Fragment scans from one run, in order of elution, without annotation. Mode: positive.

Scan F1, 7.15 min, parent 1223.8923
> 40 % at m/z 760.5864, 761.5860.
10–40 % at m/z 184.0726, 758.5680, 759.5744.
≤ 10 % at m/z 366.1383, 464.3211, 508.3763, 762.5970.

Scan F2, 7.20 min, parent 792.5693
> 40 % at m/z 184.0734, 605.5496, 606.5511.
10–40 % at m/z 607.5547.
≤ 10 % at m/z 185.0770, 265.2471, 341.3025, 352.2806, 603.5399.

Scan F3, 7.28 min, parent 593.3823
> 40 % at m/z 200.1376, 268.2270, 382.2670, 544.3414.
10–40 % at m/z 86.0985, 147.1118, 172.0694, 237.1101, 240.1367, 242.1832, 383.2702, 432.2196, 450.3381, 467.3671, 495.3524, 545.3453.
≤ 10 % at m/z 199.1731, 433.2210.

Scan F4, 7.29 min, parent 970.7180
> 40 % at m/z 264.2664, 628.6021, 629.6069, 630.6121.
10–40 % at m/z 265.2707, 610.5972, 611.5859, 612.5984, 631.6237, 952.7135, 953.7062, 954.7158, 955.7260.
≤ 10 % at m/z 252.2681, 262.2531, 339.2868, 600.6028, 613.6038.

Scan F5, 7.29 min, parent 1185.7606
> 40 % at m/z 1185.7556.
10–40 % at m/z 184.0718, 734.5890, 760.5977, 771.6146, 782.5580.
≤ 10 % at m/z 366.1452, 548.5370, 702.5462, 735.5688, 756.5441, 766.5701, 780.5444, 783.5489, 783.5940, 784.6072, 808.5930, 809.6011.

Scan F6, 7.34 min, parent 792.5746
> 40 % at m/z 184.0728, 605.5483.
10–40 % at m/z 606.5551.
≤ 10 % at m/z 185.0760, 265.2497, 339.2904, 341.3068, 352.2850, 603.5394, 607.5577.

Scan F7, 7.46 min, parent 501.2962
> 40 % at m/z 461.2635.
10–40 % at m/z 341.3049, 443.2466.
≤ 10 % at m/z 195.0025, 361.2730, 362.2779, 462.2610, 495.2379.

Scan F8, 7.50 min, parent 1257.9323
> 40 % at m/z 524.3674, 1257.9374.
10–40 % at m/z 184.0717, 366.1376, 525.3751, 657.2347, 734.5749, 735.5792, 737.5818, 744.5841, 745.5840, 746.6016, 747.6160, 749.6284, 760.5844, 780.5465, 782.5686, 808.5815.

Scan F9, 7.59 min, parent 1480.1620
> 40 % at m/z 734.5656, 760.5871, 1478.1575, 1480.1582.
10–40 % at m/z 184.0732, 550.3889, 702.5453, 718.5715, 719.5741, 720.5941, 721.5790, 736.5762, 745.6108, 758.5549, 761.5917, 782.5715, 1476.1494, 1477.1276.

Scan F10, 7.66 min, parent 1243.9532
> 40 % at m/z 184.0722, 510.3891, 774.6428, 1243.9478.
10–40 % at m/z 366.1380, 466.3312, 511.3975, 512.3937, 734.5730, 735.5764, 744.5762, 758.5542, 775.6370, 776.6373, 780.5469, 781.5499, 782.5640, 1241.9404.

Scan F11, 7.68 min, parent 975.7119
> 40 % at m/z 508.3746, 510.3897.
10–40 % at m/z 264.2674, 509.3770, 511.3932, 630.6159.
≤ 10 % at m/z 104.1068, 265.2707, 512.3972, 629.6068, 631.6161.

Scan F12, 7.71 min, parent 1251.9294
> 40 % at m/z 784.5909, 786.5944, 787.6110.
10–40 % at m/z 184.0727, 366.1394, 466.3249, 605.5392, 720.5801, 744.5895, 760.5851, 782.5710, 783.5708, 785.5953, 788.5957.
≤ 10 % at m/z 339.2859, 508.3738, 761.5838, 785.5406.

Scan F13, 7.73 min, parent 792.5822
> 40 % at m/z 184.0729, 605.5496.
10–40 % at m/z 606.5525.
≤ 10 % at m/z 265.2536, 341.3018, 603.5322, 604.5345, 607.5511, 792.5901.

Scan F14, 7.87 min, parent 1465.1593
> 40 % at m/z 734.5692, 735.5731, 760.5820, 761.5893.
10–40 % at m/z 184.0747, 705.5936, 718.5773, 719.5718, 721.5963, 736.5857, 744.5841, 758.5735, 759.5664, 762.5929, 763.5836, 1462.1400, 1463.1461, 1465.1665.

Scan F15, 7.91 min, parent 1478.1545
> 40 % at m/z 734.5710, 1478.1482.
10–40 % at m/z 184.0727, 718.5674, 720.5825, 735.5673, 744.5822, 746.5952, 758.5670, 759.5625, 760.5858, 761.5877, 1476.1288.
≤ 10 % at m/z 732.5444, 745.5897, 748.6174, 756.5389, 782.5677.

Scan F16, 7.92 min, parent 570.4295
> 40 % at m/z 181.0960, 237.1601, 329.1503, 385.2133, 441.2716.
10–40 % at m/z 131.0709, 184.0780, 205.1207, 219.1702, 220.1819, 238.1603, 293.2213, 330.1424, 386.2120, 442.2812.
≤ 10 % at m/z 149.0600, 206.9991, 311.1868.

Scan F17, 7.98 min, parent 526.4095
> 40 % at m/z 255.2311, 312.2882.
10–40 % at m/z 102.0906, 313.2899.
≤ 10 % at m/z 123.1155, 256.2374, 338.3065, 526.4115.

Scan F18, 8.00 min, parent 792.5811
> 40 % at m/z 184.0728, 605.5501.
10–40 % at m/z 606.5519.
≤ 10 % at m/z 185.0763, 604.5383, 792.5856.

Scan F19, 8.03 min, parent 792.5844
> 40 % at m/z 184.0731, 605.5483.
10–40 % at m/z 606.5504.
≤ 10 % at m/z 185.0764, 604.5348, 607.5551, 792.5903.

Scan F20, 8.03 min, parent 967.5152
> 40 % at m/z 237.1218, 628.6006.
10–40 % at m/z 577.2403, 610.5898, 629.6157, 630.6174, 646.6152, 647.6182, 760.5670, 952.7091, 953.7178, 955.5532, 967.5268.
≤ 10 % at m/z 120.0799, 704.2939, 767.5603, 804.3703, 954.7131.

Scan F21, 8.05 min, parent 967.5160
> 40 % at m/z 628.6017.
10–40 % at m/z 120.0811, 237.1233, 610.5985, 629.6027, 630.6134, 646.6215, 704.2785, 742.9056, 782.5541, 804.3655, 889.9856, 952.7028, 967.5126.
≤ 10 % at m/z 686.3668, 937.8239, 953.7018, 954.7206.

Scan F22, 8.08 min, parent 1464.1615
> 40 % at m/z 184.0731, 734.5663, 760.5850, 761.5869.
10–40 % at m/z 718.5737, 720.5745, 735.5695, 744.5953, 758.5601, 762.5975, 1462.1576, 1464.1615.
≤ 10 % at m/z 705.5983, 706.5971, 736.5793, 740.5482, 748.6034, 759.5934.

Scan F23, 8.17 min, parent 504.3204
> 40 % at m/z 319.1063, 375.1697.
10–40 % at m/z 263.0447, 334.3443, 376.1760, 431.2320.
≤ 10 % at m/z 133.1199, 147.1177, 179.1049, 203.1756, 225.1242, 269.2222, 320.1114, 361.2733, 362.2717, 432.2255, 487.2921.

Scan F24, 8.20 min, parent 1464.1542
> 40 % at m/z 734.5668, 760.5814, 761.5867.
10–40 % at m/z 184.0733, 718.5793, 735.5729, 759.5637, 762.5917.
≤ 10 % at m/z 705.5769, 719.5633, 720.5784, 721.6115, 736.5697, 744.5958, 746.6217, 758.5681, 763.5882, 1462.1656.

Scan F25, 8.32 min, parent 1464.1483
> 40 % at m/z 734.5687, 760.5848, 761.5868.
10–40 % at m/z 184.0698, 718.5781, 735.5728, 758.5670, 762.5860, 1462.1592.
≤ 10 % at m/z 719.5702, 734.4988, 736.5708, 740.5552, 744.5753, 746.6035, 759.5701, 760.6869, 786.5976.

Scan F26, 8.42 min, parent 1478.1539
> 40 % at m/z 734.5724, 760.5829, 1478.1595.
10–40 % at m/z 184.0742, 689.5590, 690.5518, 735.5725, 744.5862, 745.5811, 746.5900, 758.5737, 761.5950, 772.6151, 773.6170, 774.6406, 775.6313, 1475.1669, 1476.1445.

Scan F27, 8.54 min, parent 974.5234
> 40 % at m/z 237.1215, 629.6042, 630.6149, 631.6198, 954.7231.
10–40 % at m/z 628.6005, 632.6201, 648.6244, 728.2991, 729.2768, 746.2969, 952.7004, 953.7118, 955.7208.
≤ 10 % at m/z 546.1757, 612.6028, 646.6199, 649.6190.

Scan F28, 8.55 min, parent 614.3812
> 40 % at m/z 138.0531, 204.0862, 264.2672, 520.5074.
10–40 % at m/z 144.0671, 168.0670, 186.0749, 265.2745, 502.5029, 503.5023, 521.5087.
≤ 10 % at m/z 126.0523, 139.0588, 282.2829, 335.1636, 366.1382, 367.1446, 602.8131.

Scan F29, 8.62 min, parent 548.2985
> 40 % at m/z 119.0853.
10–40 % at m/z 120.0878, 133.0636, 263.1323.
≤ 10 % at m/z 97.0632, 99.0420, 104.0659, 149.1021, 159.1186, 183.1140, 184.0731, 185.0996, 188.1127, 327.1545, 359.2493, 391.2598, 445.3335, 546.4551.

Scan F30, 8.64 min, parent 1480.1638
> 40 % at m/z 184.0726, 734.5692, 735.5690, 760.5894, 1478.1461, 1480.1663.
10–40 % at m/z 718.5757, 746.5786, 746.6118, 747.6078, 756.5461, 758.5660, 759.5765, 761.5886, 774.6145, 775.6451, 784.5875, 1477.1523.

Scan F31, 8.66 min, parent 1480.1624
> 40 % at m/z 734.5667, 735.5746, 760.5790, 1478.1593, 1480.1544.
10–40 % at m/z 184.0735, 720.5800, 726.5380, 744.5889, 746.5969, 758.5687, 759.5714, 761.5895, 784.5853, 786.5997, 1477.1273.
≤ 10 % at m/z 718.5696, 773.6232.

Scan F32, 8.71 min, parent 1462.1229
> 40 % at m/z 760.5841, 761.5881.
10–40 % at m/z 184.0730, 734.5627, 735.5775, 758.5641, 759.5674.
≤ 10 % at m/z 366.1362, 732.5579, 762.5849.

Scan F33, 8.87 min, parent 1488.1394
> 40 % at m/z 760.5778.
10–40 % at m/z 184.0743, 734.5684, 735.5757, 758.5672, 761.5828, 762.5976, 784.5806, 785.5811, 786.5942, 787.6054.
≤ 10 % at m/z 702.5533, 744.5974, 745.5934, 746.6014, 759.5687, 788.6104, 1488.1533.

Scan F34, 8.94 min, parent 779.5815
> 40 % at m/z 184.0731.
10–40 % at m/z 389.3036, 723.4924, 775.6357, 776.6448.
≤ 10 % at m/z 185.0766, 361.2712, 392.2874, 639.5677, 721.4783, 777.6436.

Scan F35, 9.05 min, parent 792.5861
> 40 % at m/z 184.0724.
10–40 % at m/z 605.5477.
≤ 10 % at m/z 185.0750, 606.5515, 735.5271, 792.5847.

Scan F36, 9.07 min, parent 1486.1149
> 40 % at m/z 734.5687, 758.5629, 760.5811, 786.5944.
10–40 % at m/z 184.0731, 735.5681, 756.5481, 759.5658, 761.5836, 782.5648, 784.5863, 787.5989.
≤ 10 % at m/z 718.5754, 759.6170, 763.6237, 785.5707, 788.6161, 1482.1422.

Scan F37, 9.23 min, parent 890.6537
> 40 % at m/z 184.0719, 548.5334, 629.5573.
10–40 % at m/z 109.1026, 264.2652, 283.2896, 314.2649, 627.5255, 628.5205, 630.5529, 631.5521.
≤ 10 % at m/z 261.0313, 266.2816, 342.3087, 549.5552, 632.5519, 872.6435, 890.6653.

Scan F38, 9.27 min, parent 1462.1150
> 40 % at m/z 734.5699, 760.5815, 761.5803.
10–40 % at m/z 184.0716, 718.5620, 735.5719, 758.5729, 759.5693.
≤ 10 % at m/z 704.5643, 706.5420, 718.6349, 732.5728, 736.5765, 761.6684, 762.5969, 774.6559, 787.6084, 796.6317.

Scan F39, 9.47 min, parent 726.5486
> 40 % at m/z 337.2722, 339.2866, 542.4892, 666.4824.
10–40 % at m/z 146.9801, 184.0727, 361.2709, 362.2737, 364.2588, 390.2747, 392.2911, 543.4959, 585.5186, 586.5235, 667.4882, 668.4893, 726.5547.
≤ 10 % at m/z 338.2769.

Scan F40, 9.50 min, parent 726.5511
> 40 % at m/z 337.2718, 339.2890, 542.4886, 543.4916, 666.4815, 667.4870.
10–40 % at m/z 146.9812, 184.0720, 338.2757, 361.2747, 362.2769, 364.2583, 390.2768, 585.5222, 586.5303, 668.4918, 726.5566.
≤ 10 % at m/z 587.5326.

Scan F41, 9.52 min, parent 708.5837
> 40 % at m/z 184.0728.
10–40 % at m/z 185.0762, 186.0775.

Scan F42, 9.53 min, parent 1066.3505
> 40 % at m/z 703.5724, 704.5728, 725.5566.
10–40 % at m/z 184.0746, 204.0850, 727.5703, 781.5859, 794.5972.
≤ 10 % at m/z 523.4324, 594.5173, 686.5721, 705.5792, 725.4547, 726.5716, 761.0300, 766.5483, 807.5801, 808.5483.

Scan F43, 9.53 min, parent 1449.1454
> 40 % at m/z 703.5706.
10–40 % at m/z 184.0735, 704.5839, 725.5580.
≤ 10 % at m/z 339.2896, 700.5269, 705.5800, 706.5922, 726.5547, 727.5694, 743.5872, 747.6084, 1406.1417, 1449.1600.

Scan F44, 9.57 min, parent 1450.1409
> 40 % at m/z 703.5731.
10–40 % at m/z 704.5778, 705.5733, 1450.1427.
≤ 10 % at m/z 184.0691, 725.5695, 726.5551, 1406.1245, 1447.1595, 1448.1583.

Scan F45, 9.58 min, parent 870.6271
> 40 % at m/z 184.0736.
10–40 % at m/z 811.5595, 870.6227.
≤ 10 % at m/z 86.0949, 95.0866, 185.0738, 207.1620, 573.3664, 616.4578, 687.5698, 809.5425, 812.5624, 816.5838.

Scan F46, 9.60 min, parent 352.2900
> 40 % at m/z 184.0729, 264.2678.
10–40 % at m/z 125.0005, 265.2738.
≤ 10 % at m/z 86.0957, 87.0982.

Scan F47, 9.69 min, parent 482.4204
> 40 % at m/z 85.0294, 482.4227.
10–40 % at m/z 144.1006, 324.2653.
≤ 10 % at m/z 112.0367, 125.1351, 135.1417, 139.1089, 151.1556, 175.1484, 184.1656, 195.1766, 255.2355, 289.1604, 307.2525, 313.1320, 325.2705, 397.1096.

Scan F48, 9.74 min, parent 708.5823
> 40 % at m/z 184.0726.
10–40 % at m/z 185.0759, 186.0768.

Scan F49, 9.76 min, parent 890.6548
> 40 % at m/z 184.0723, 264.2678, 548.5366.
10–40 % at m/z 186.0762, 265.2703, 282.2775, 530.5331, 549.5478, 629.5330, 872.6376, 873.6619, 876.6859, 888.6221.
≤ 10 % at m/z 121.1116, 312.2877, 742.5587, 772.6263, 874.6409.

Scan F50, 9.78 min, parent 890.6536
> 40 % at m/z 184.0718, 264.2698, 548.5394.
10–40 % at m/z 86.1022, 99.0838, 265.2750, 282.2809, 530.5306, 549.5427, 873.6363, 873.6871.
≤ 10 % at m/z 95.0853, 146.9786, 252.2685, 283.2697, 531.5335, 629.5566, 683.9613.

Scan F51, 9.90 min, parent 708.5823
> 40 % at m/z 184.0729.
10–40 % at m/z 185.0765, 186.0777.

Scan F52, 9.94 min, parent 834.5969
> 40 % at m/z 184.0727.
10–40 % at m/z 236.2357, 264.2680, 492.4746.
≤ 10 % at m/z 361.2712, 474.4661, 493.4773, 834.5974.

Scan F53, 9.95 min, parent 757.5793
> 40 % at m/z 184.0730.
≤ 10 % at m/z 185.0759, 337.2727, 339.2881.

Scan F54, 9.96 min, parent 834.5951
> 40 % at m/z 184.0726.
10–40 % at m/z 264.2674, 492.4769, 493.4789, 834.5951.
≤ 10 % at m/z 185.0741, 236.2362, 282.2782, 361.2706, 474.4632, 816.5812, 832.5886.

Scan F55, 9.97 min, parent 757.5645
> 40 % at m/z 184.0726.
≤ 10 % at m/z 185.0762, 363.2872.

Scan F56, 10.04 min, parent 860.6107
> 40 % at m/z 184.0724.
10–40 % at m/z 185.0757, 518.4922, 520.5035.
≤ 10 % at m/z 186.0771, 262.2527, 263.2541, 264.2660, 500.4806, 519.4940, 675.5356, 856.7095, 857.5609, 858.5881.

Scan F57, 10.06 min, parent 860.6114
> 40 % at m/z 184.0724.
10–40 % at m/z 185.0741, 262.2491, 518.4944, 520.5010.
≤ 10 % at m/z 186.0793, 264.2649, 519.4966, 856.7111, 857.7003, 858.5905.

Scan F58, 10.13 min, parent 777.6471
> 40 % at m/z 184.0734.
10–40 % at m/z 185.0760, 773.6241, 774.6311, 775.6365.
≤ 10 % at m/z 387.2897, 389.3031.

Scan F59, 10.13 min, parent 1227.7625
> 40 % at m/z 366.1403.
10–40 % at m/z 138.0519, 168.0676, 367.1422, 682.5602, 790.5825, 808.5736.
≤ 10 % at m/z 184.0729, 520.5051, 690.2354, 703.5713, 725.5759, 786.5925, 791.5366, 792.5952, 824.6465, 842.5805, 844.6267.

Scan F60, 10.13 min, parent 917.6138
> 40 % at m/z 184.0721, 201.1239, 258.1347, 471.2429, 472.2302, 527.2996, 558.5597, 576.5745, 577.5844, 581.2269, 619.3088.
10–40 % at m/z 425.2806, 480.3997, 695.6143, 726.5736, 742.5963, 768.5418, 915.6933.

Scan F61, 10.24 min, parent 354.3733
> 40 % at m/z 124.9973, 184.0741, 284.2926, 354.3733.
10–40 % at m/z 109.0993, 185.0751, 264.2664, 285.2917.
≤ 10 % at m/z 86.0875, 86.1098, 121.0966, 130.1246, 142.1579, 158.1498, 221.1120, 286.2970.

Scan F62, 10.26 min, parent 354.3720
> 40 % at m/z 284.2947, 354.3687.
10–40 % at m/z 125.0000, 172.1711, 184.0692, 264.2638, 285.3009.
≤ 10 % at m/z 86.0993, 98.9844, 104.1055, 144.1408, 156.0806, 200.1923, 209.0866, 284.2404, 312.3322.

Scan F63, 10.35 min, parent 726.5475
> 40 % at m/z 184.0733, 337.2722, 361.2719, 542.4890, 666.4818.
10–40 % at m/z 146.9814, 185.0760, 203.1785, 279.2655, 338.2746, 339.2898, 362.2768, 364.2606, 543.4943, 667.4861, 726.5558.
≤ 10 % at m/z 95.0843, 585.5190.

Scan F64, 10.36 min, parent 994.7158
> 40 % at m/z 994.7155.
10–40 % at m/z 742.5815, 765.5590, 992.7040.
≤ 10 % at m/z 137.0590, 184.0730, 364.2621, 529.3638, 563.0933, 735.5328, 736.5200, 764.5503, 768.5904, 783.5623, 794.5908, 795.6090, 836.6149, 990.6855.

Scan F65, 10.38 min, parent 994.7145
> 40 % at m/z 994.7123.
10–40 % at m/z 742.5800, 768.5872.
≤ 10 % at m/z 265.2684, 373.0957, 409.3800, 647.3679, 656.6305, 657.6284, 726.5706, 747.5053, 764.5752, 766.5768, 780.5484, 794.5927, 795.5358, 796.6295, 821.6099.

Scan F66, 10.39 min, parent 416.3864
> 40 % at m/z 416.3883.
10–40 % at m/z 150.0883, 151.0988.
≤ 10 % at m/z 104.9649, 132.0985, 153.0655, 162.0901, 269.1477, 291.2248, 360.2194, 373.3286.

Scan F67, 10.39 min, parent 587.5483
> 40 % at m/z 587.5451.
10–40 % at m/z 123.0768.
≤ 10 % at m/z 86.0963, 104.1011, 107.0838, 124.9986, 153.0479, 167.1024, 184.0738, 201.1258, 231.1292, 237.1147, 239.1558, 240.1053, 251.1262, 289.2509, 417.3699, 585.4293.

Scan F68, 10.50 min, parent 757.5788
> 40 % at m/z 184.0732.
≤ 10 % at m/z 337.2742, 339.2899, 363.2891, 613.5510.

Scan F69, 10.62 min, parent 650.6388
> 40 % at m/z 264.2678.
10–40 % at m/z 252.2681, 265.2704, 266.2836, 282.2782, 284.3023, 630.6152, 632.6287.
≤ 10 % at m/z 77.0374, 121.0978, 267.2834, 283.2771, 285.3055, 293.1673, 302.3016, 419.2318, 631.6108, 633.6411.

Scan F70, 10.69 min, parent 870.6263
> 40 % at m/z 184.0734.
10–40 % at m/z 687.5608, 811.5559, 815.5891.
≤ 10 % at m/z 86.1014, 362.2789, 481.2260, 638.5615, 686.5570, 810.5456, 812.5908, 813.5831, 814.5711, 868.4962, 868.5582, 868.6322.

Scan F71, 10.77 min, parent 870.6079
> 40 % at m/z 184.0720.
10–40 % at m/z 811.5552, 812.5685, 813.5700, 870.6019.
≤ 10 % at m/z 86.0987, 97.0657, 184.1238, 185.0773, 360.3176, 691.6005, 692.5958, 804.5553, 805.5624, 809.5480, 810.5747, 815.5864, 866.7003.

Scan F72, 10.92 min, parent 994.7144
> 40 % at m/z 994.7144.
≤ 10 % at m/z 213.1023, 433.2964, 709.5081, 728.5669, 765.5551, 769.5860, 772.6248, 790.5656, 791.5823, 794.5954, 795.6038, 796.6259, 806.5590, 808.6199, 810.5968, 830.5370, 992.6964.

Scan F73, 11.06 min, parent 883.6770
> 40 % at m/z 453.3323.
10–40 % at m/z 184.0719, 187.0359, 454.3370.

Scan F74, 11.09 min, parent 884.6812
> 40 % at m/z 184.0737, 453.3297.
10–40 % at m/z 185.0776, 187.0343, 454.3360, 881.7236, 882.7225.
≤ 10 % at m/z 146.9785, 149.0679, 353.2652, 453.2724, 782.5701, 816.5858, 825.5156, 880.7076, 884.6912.

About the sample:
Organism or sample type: Homo sapiens
MS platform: maXis
Clinical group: cystic fibrosis
Method: Bruker maXis Impact II, C18 reversed-phase LC-MS/MS
Extract: ethyl acetate and methanol
Material: sputum
Data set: Longitudinal CF Sputum Samples
Keywords: Cystic Fibrosis
